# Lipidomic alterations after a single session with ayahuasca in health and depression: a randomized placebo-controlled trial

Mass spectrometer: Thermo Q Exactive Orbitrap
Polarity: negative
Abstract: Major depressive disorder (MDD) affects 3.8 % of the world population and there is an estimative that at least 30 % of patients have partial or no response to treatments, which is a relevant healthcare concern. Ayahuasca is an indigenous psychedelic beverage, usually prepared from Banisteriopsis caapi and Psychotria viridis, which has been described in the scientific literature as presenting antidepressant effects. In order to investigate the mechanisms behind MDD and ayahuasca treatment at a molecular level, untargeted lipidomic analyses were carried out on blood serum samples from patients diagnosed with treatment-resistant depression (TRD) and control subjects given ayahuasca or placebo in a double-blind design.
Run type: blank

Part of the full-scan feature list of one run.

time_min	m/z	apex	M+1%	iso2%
6.13	183.0047	6.8e4	-	-
6.14	221.8004	7.1e4	-	-
6.14	475.2546	7.0e4	-	-
6.14	531.2836	6.5e4	-	-
6.15	140.9863	9.6e4	-	-
6.15	113.0245	6.4e4	-	-
6.15	256.9579	6.2e4	-	-
6.16	336.9520	8.9e4	-	-
6.18	188.9718	8.7e4	-	-
6.18	213.0157	8.4e4	-	-
6.18	156.9515	8.4e4	-	-
6.18	285.2073	8.2e4	-	-
6.18	173.0455	7.8e4	-	-
6.18	289.1295	7.4e4	-	-
6.18	298.1565	6.9e4	-	-
6.18	225.1134	6.8e4	-	-
6.19	371.1705	8.4e4	-	-
6.19	218.9632	7.7e4	-	-
6.19	211.9315	7.4e4	-	-
6.20	216.9889	1.4e5	-	-
6.20	492.2465	7.1e4	-	-
6.20	129.0194	6.8e4	-	-
6.20	206.9805	6.4e4	-	-
6.20	259.1553	6.1e4	-	-
6.21	465.3420	1.6e5	-	-
6.21	141.0623	1.2e5	-	-
6.21	407.2652	8.8e4	-	-
6.21	171.0663	8.5e4	-	-
6.21	290.1694	7.6e4	-	-
6.21	415.2337	7.3e4	-	-
6.21	512.8379	6.6e4	-	-
6.23	141.0112	2.6e5	-	-
6.23	300.2626	1.0e5	-	-
6.23	233.9786	8.8e4	-	-
6.23	428.9150	7.7e4	-	-
6.23	229.1078	7.7e4	-	-
6.23	226.1451	7.0e4	-	-
6.23	165.0408	6.1e4	-	-
6.24	290.9060	7.9e4	-	-
6.24	283.1916	6.6e4	-	-
6.25	352.9487	9.5e4	-	-
6.25	469.3118	7.7e4	-	-
6.25	313.1294	7.3e4	-	-
6.25	167.0714	6.4e4	-	-
6.26	190.8946	1.4e5	-	-
6.26	183.0047	8.1e4	-	-
6.26	396.1461	7.2e4	-	-
6.28	217.0203	9.2e4	-	-
6.28	234.9288	8.1e4	-	-
6.28	375.2026	6.8e4	-	-
6.28	418.9130	6.5e4	-	-
6.28	448.9968	6.2e4	-	-
6.28	343.0369	6.1e4	-	-
6.29	142.0121	8.8e4	-	-
6.29	479.3228	7.4e4	-	-
6.29	219.9991	7.3e4	-	-
6.29	333.1555	6.8e4	-	-
6.30	146.9598	1.2e5	-	-
6.30	344.9990	1.0e5	-	-
6.30	407.2821	7.4e4	-	-
6.30	431.2284	7.0e4	-	-
6.30	116.0798	6.3e4	-	-
6.31	424.8568	6.6e4	-	-
6.31	231.9432	6.1e4	-	-
6.32	403.3065	3.4e5	25	-
6.32	216.9179	1.5e5	-	-
6.32	140.9721	1.3e5	-	-
6.32	194.9281	9.1e4	-	-
6.32	591.2797	7.1e4	-	-
6.32	375.1661	6.8e4	-	-
6.32	389.1821	6.7e4	-	-
6.34	279.9182	1.3e5	-	-
6.34	385.9705	1.1e5	-	-
6.34	490.8730	8.6e4	-	-
6.34	128.0354	6.6e4	-	-
6.34	182.9887	6.5e4	-	-
6.34	569.2223	6.1e4	-	-
6.36	112.0016	1.0e5	-	-
6.36	255.1239	8.0e4	-	-
6.36	227.0925	7.9e4	-	-
6.36	141.0260	7.1e4	-	-
6.36	508.3569	6.3e4	-	-
6.37	412.8738	8.2e4	-	-
6.37	282.9482	6.5e4	-	-
6.37	361.1871	6.4e4	-	-
6.38	300.0809	1.2e5	-	-
6.38	369.3010	8.5e4	-	-
6.38	556.8569	6.8e4	-	-
6.38	451.8754	6.8e4	-	-
6.40	161.0455	9.6e4	-	-
6.40	255.9606	8.0e4	-	-
6.41	465.3421	1.6e5	-	-
6.41	345.1555	9.4e4	-	-
6.41	229.1444	7.0e4	-	-
6.41	298.1566	6.1e4	-	-
6.42	173.0454	7.6e4	-	-
6.42	127.9966	7.4e4	-	-
6.42	217.0201	7.1e4	-	-
6.42	153.0922	6.5e4	-	-
6.42	619.3002	6.2e4	-	-
6.43	140.9736	1.1e5	-	-
6.43	218.9632	7.6e4	-	-
6.43	131.0615	7.4e4	-	-
6.43	319.0339	6.6e4	-	-
6.45	217.0902	1.1e5	-	-
6.45	217.1081	8.8e4	-	-
6.45	259.1188	7.7e4	-	-
6.45	111.0200	7.5e4	-	-
6.45	300.2625	6.8e4	-	-
6.45	389.1817	6.1e4	-	-
6.46	569.2230	7.2e4	-	-
6.46	123.0564	6.9e4	-	-
6.46	197.0204	6.9e4	-	-
6.46	225.1495	6.6e4	-	-
6.46	239.0953	6.4e4	-	-
6.47	215.1653	9.6e4	-	-
6.47	283.1916	8.0e4	-	-
6.47	543.2298	7.8e4	-	-
6.47	435.8613	7.5e4	-	-
6.47	356.9770	7.4e4	-	-
6.47	146.9185	7.2e4	-	-
6.47	572.8046	6.9e4	-	-
6.47	251.1482	6.8e4	-	-
6.47	303.1452	6.4e4	-	-
6.48	147.9630	1.9e5	-	-
6.48	139.0231	7.5e4	-	-
6.48	597.2179	6.7e4	-	-
6.50	459.2606	6.4e4	-	-
6.51	176.9810	1.1e5	-	-
6.51	188.9718	7.9e4	-	-
6.51	448.8467	6.8e4	-	-
6.51	256.9581	6.4e4	-	-
6.51	253.1444	6.3e4	-	-
6.52	125.8999	8.9e4	-	-
6.52	142.9098	7.9e4	-	-
6.52	347.8783	7.7e4	-	-
6.53	295.9203	1.4e5	-	-
6.53	279.9178	8.4e4	-	-
6.53	246.9943	8.0e4	-	-
6.53	213.1135	7.2e4	-	-
6.54	171.0663	8.1e4	-	-
6.54	192.1395	6.9e4	-	-
6.54	391.3056	6.3e4	-	-
6.56	259.1553	8.8e4	-	-
6.56	352.9486	8.1e4	-	-
6.56	465.3520	6.9e4	-	-
6.56	280.2363	6.1e4	-	-
6.57	316.9248	7.8e4	-	-
6.58	217.0905	9.8e4	-	-
6.58	301.0107	9.4e4	-	-
6.58	165.0409	8.1e4	-	-
6.58	169.0170	7.6e4	-	-
6.58	513.3031	7.4e4	-	-
6.58	157.9941	7.1e4	-	-
6.58	245.1030	6.5e4	-	-
6.59	146.9598	1.1e5	-	-
6.59	141.0627	1.1e5	-	-
6.59	330.9472	1.1e5	-	-
6.59	125.0431	9.5e4	-	-
6.61	148.9701	2.5e5	-	-
6.61	146.9707	1.1e5	-	-
6.61	550.8397	7.4e4	-	-
6.61	343.1760	6.9e4	-	-
6.61	230.0280	6.9e4	-	-
6.62	315.1811	7.5e4	-	-
6.62	327.2541	6.7e4	-	-
6.62	179.0714	6.5e4	-	-
6.62	619.3004	6.4e4	-	-
6.62	127.0765	6.4e4	-	-
6.63	253.1445	8.7e4	-	-
6.63	223.7983	8.5e4	-	-
6.63	522.2390	6.3e4	-	-
6.64	217.0874	1.4e5	-	-
6.66	142.0121	7.1e4	-	-
6.67	146.9718	1.1e5	-	-
6.67	231.0873	8.0e4	-	-
6.67	225.1133	7.8e4	-	-
6.67	279.0391	7.8e4	-	-
6.67	331.1763	6.8e4	-	-
6.67	286.9508	6.2e4	-	-
6.68	418.9130	9.0e4	-	-
6.68	218.9633	7.9e4	-	-
6.68	299.1866	7.4e4	-	-
6.68	185.0278	6.5e4	-	-
6.69	141.0115	2.8e5	-	-
6.69	125.9001	1.1e5	-	-
6.69	347.8781	8.9e4	-	-
6.69	375.1663	7.0e4	-	-
6.69	280.2362	6.8e4	-	-
6.70	146.9597	1.2e5	-	-
6.70	364.9281	8.0e4	-	-
6.70	216.9858	7.3e4	-	-
6.70	298.1565	6.6e4	-	-
6.70	211.9313	6.5e4	-	-
6.70	333.1555	6.2e4	-	-
6.72	216.9889	1.3e5	-	-
6.72	301.1296	7.2e4	-	-
6.72	240.9454	6.7e4	-	-
6.72	376.8911	6.6e4	-	-
6.73	287.0447	8.2e4	-	-
6.73	165.0408	7.6e4	-	-
6.74	465.2729	1.7e5	-	-
6.74	371.1708	7.0e4	-	-
6.74	522.2387	6.8e4	-	-
6.74	465.0410	6.5e4	-	-
6.75	424.8564	9.1e4	-	-
6.75	301.0778	8.5e4	-	-
6.75	197.0821	7.2e4	-	-
6.75	361.1869	6.9e4	-	-
6.77	465.3420	1.8e5	-	-
6.77	146.9714	1.2e5	-	-
6.77	206.9804	6.3e4	-	-
6.77	285.1346	6.2e4	-	-
6.79	343.1762	8.3e4	-	-
6.79	153.0921	7.0e4	-	-
6.80	146.9596	1.2e5	-	-
6.80	433.2083	6.4e4	-	-
6.82	197.9631	1.7e5	-	-
6.82	141.0628	1.1e5	-	-
6.82	356.9770	9.1e4	-	-
6.82	406.9363	6.1e4	-	-
6.83	275.0263	8.8e4	-	-
6.83	213.1134	8.8e4	-	-
6.83	510.3288	6.7e4	-	-
6.83	347.1713	6.4e4	-	-
6.84	301.0107	9.9e4	-	-
6.84	508.8128	7.0e4	-	-
6.84	270.2523	6.6e4	-	-
6.84	280.2362	6.1e4	-	-
6.85	157.9942	8.2e4	-	-
6.85	479.3231	7.2e4	-	-
6.85	251.1480	6.3e4	-	-
6.86	569.2227	8.1e4	-	-
6.86	173.0455	6.6e4	-	-
6.86	451.8754	6.5e4	-	-
6.86	128.0046	6.4e4	-	-
6.88	378.9849	1.5e5	-	-
6.88	209.0044	1.0e5	-	-
6.88	136.8631	1.0e5	-	-
6.88	412.9504	9.3e4	-	-
6.88	543.2298	7.8e4	-	-
6.88	169.0170	7.7e4	-	-
6.88	131.0350	6.7e4	-	-
6.88	319.0337	6.5e4	-	-
6.88	229.1079	6.3e4	-	-
6.89	243.1602	9.5e4	-	-
6.89	469.3114	8.4e4	-	-
6.89	303.1451	7.6e4	-	-
6.89	389.1817	6.6e4	-	-
6.89	550.8396	6.3e4	-	-
6.90	229.1444	8.3e4	-	-
6.90	406.9362	7.2e4	-	-
6.91	146.9598	1.1e5	-	-
6.91	487.2901	8.1e4	-	-
6.91	231.0873	7.4e4	-	-
6.93	683.5941	7.0e4	-	-
6.94	145.0870	7.7e4	-	-
6.94	213.0156	6.6e4	-	-
6.95	217.0171	9.7e4	-	-
6.95	283.1917	8.6e4	-	-
6.96	141.0612	1.3e5	-	-
6.96	155.1077	9.4e4	-	-
6.96	129.0194	8.6e4	-	-
6.96	139.0765	6.8e4	-	-
6.99	123.0564	8.0e4	-	-
6.99	300.2627	7.2e4	-	-
7.00	255.9606	6.5e4	-	-
7.00	331.1764	6.1e4	-	-
7.01	146.9719	1.3e5	-	-
7.01	139.0230	8.7e4	-	-
7.01	149.0607	8.1e4	-	-
7.01	227.0924	7.8e4	-	-
7.01	313.1298	6.3e4	-	-
7.03	147.0134	6.8e4	-	-
7.04	357.1920	7.9e4	-	-
7.04	301.1657	7.8e4	-	-
7.04	255.1239	7.6e4	-	-
7.05	172.1060	7.6e4	-	-
7.05	256.9581	7.3e4	-	-
7.06	178.9632	1.0e5	-	-
7.06	591.2799	7.7e4	-	-
7.06	351.2209	7.6e4	-	-
7.06	234.9285	7.2e4	-	-
7.06	316.9247	6.2e4	-	-
7.07	393.2781	2.6e5	32	-
7.07	146.9712	1.2e5	-	-
7.07	140.9128	1.1e5	-	-
7.07	492.2466	9.0e4	-	-
7.07	223.7983	8.5e4	-	-
7.07	142.0121	7.8e4	-	-
7.07	375.2936	7.6e4	-	-
7.07	183.0047	7.4e4	-	-
7.07	290.9059	6.5e4	-	-
7.09	403.3067	1.2e5	-	-
7.09	140.9736	1.1e5	-	-
7.09	512.8386	7.3e4	-	-
7.09	419.2290	7.0e4	-	-
7.09	413.2188	6.5e4	-	-
7.09	403.1970	6.5e4	-	-
7.10	141.0113	2.8e5	-	-
7.10	146.9598	1.1e5	-	-
7.10	347.1712	7.0e4	-	-
7.11	364.9281	8.2e4	-	-
7.12	253.1444	7.8e4	-	-
7.12	361.0119	7.2e4	-	-
7.12	225.1497	6.5e4	-	-
7.14	184.0979	8.3e4	-	-
7.14	343.1761	8.2e4	-	-
7.14	336.9519	7.4e4	-	-
7.14	257.2396	7.0e4	-	-
7.15	245.1031	7.1e4	-	-
7.15	508.8127	6.7e4	-	-
7.16	412.9503	7.7e4	-	-
7.16	287.0449	7.3e4	-	-
7.16	122.0248	7.3e4	-	-
7.17	393.9048	1.1e5	-	-
7.17	270.2523	8.5e4	-	-
7.17	344.9988	8.2e4	-	-
7.17	435.8614	6.7e4	-	-
7.19	336.8938	9.9e4	-	-
7.19	369.3010	8.3e4	-	-
7.19	223.0280	8.1e4	-	-
7.20	330.9561	1.3e5	-	-
7.20	474.8538	1.1e5	-	-
7.20	442.8666	1.1e5	-	-
7.20	372.8656	8.3e4	-	-
7.20	457.9981	7.1e4	-	-
7.20	327.2540	6.3e4	-	-
7.21	216.9157	1.1e5	-	-
7.21	407.2652	8.1e4	-	-
7.21	572.8047	7.5e4	-	-
7.21	412.8740	7.2e4	-	-
7.21	256.9579	6.4e4	-	-
7.21	197.0821	6.4e4	-	-
7.22	218.9633	7.9e4	-	-
7.22	188.9719	7.4e4	-	-
7.23	229.1444	8.2e4	-	-
7.23	319.0338	7.2e4	-	-
7.25	146.9721	1.3e5	-	-
7.25	176.9809	7.7e4	-	-
7.25	522.2384	7.0e4	-	-
7.26	192.1394	7.5e4	-	-
7.26	289.1299	7.3e4	-	-
7.26	211.9314	6.6e4	-	-
7.27	127.0765	8.3e4	-	-
7.27	237.9505	7.7e4	-	-
7.27	347.8783	7.0e4	-	-
7.27	194.9400	6.6e4	-	-
7.27	111.0200	6.6e4	-	-
7.27	226.1452	6.5e4	-	-
7.27	251.1483	6.2e4	-	-
7.28	286.9508	8.7e4	-	-
7.28	221.8004	7.6e4	-	-
7.28	167.0713	6.8e4	-	-
7.28	686.5692	6.4e4	-	-
7.28	157.0355	6.3e4	-	-
7.30	217.0875	1.2e5	-	-
7.30	356.9769	8.7e4	-	-
7.30	215.1653	8.6e4	-	-
7.31	141.0114	2.7e5	-	-
7.31	217.0170	1.0e5	-	-
7.31	371.1707	7.2e4	-	-
7.31	298.2467	6.5e4	-	-
7.32	408.8698	7.3e4	-	-
7.32	512.8380	6.3e4	-	-
7.33	816.5757	9.9e4	-	-
7.33	253.1447	7.6e4	-	-
7.33	245.1030	7.5e4	-	-
7.33	407.2649	7.2e4	-	-
7.33	465.5745	6.8e4	-	-
7.33	343.1763	6.6e4	-	-
7.33	197.0205	6.1e4	-	-
7.35	159.1026	1.3e5	-	-
7.35	122.0248	7.9e4	-	-
7.35	185.0279	7.8e4	-	-
7.35	280.2363	7.4e4	-	-
7.35	142.9097	7.0e4	-	-
7.35	165.0555	6.9e4	-	-
7.35	472.9172	6.6e4	-	-
7.35	219.9991	6.5e4	-	-
7.36	201.0769	1.1e5	-	-
7.36	283.1553	8.9e4	-	-
7.36	182.9887	8.1e4	-	-
7.36	372.8657	7.6e4	-	-
7.36	361.0120	7.1e4	-	-
7.36	139.0232	6.9e4	-	-
7.36	389.1819	6.7e4	-	-
7.36	320.9971	6.2e4	-	-
7.37	418.9131	7.0e4	-	-
7.38	469.3120	8.2e4	-	-
7.38	299.1865	6.5e4	-	-
7.38	172.1061	6.1e4	-	-
7.41	165.0408	9.0e4	-	-
7.41	327.2539	7.6e4	-	-
7.41	569.2227	7.1e4	-	-
7.41	412.9505	6.2e4	-	-
7.42	227.1290	1.2e5	-	-
7.42	532.9818	9.7e4	-	-
7.42	259.1552	7.5e4	-	-
7.42	539.3453	7.1e4	-	-
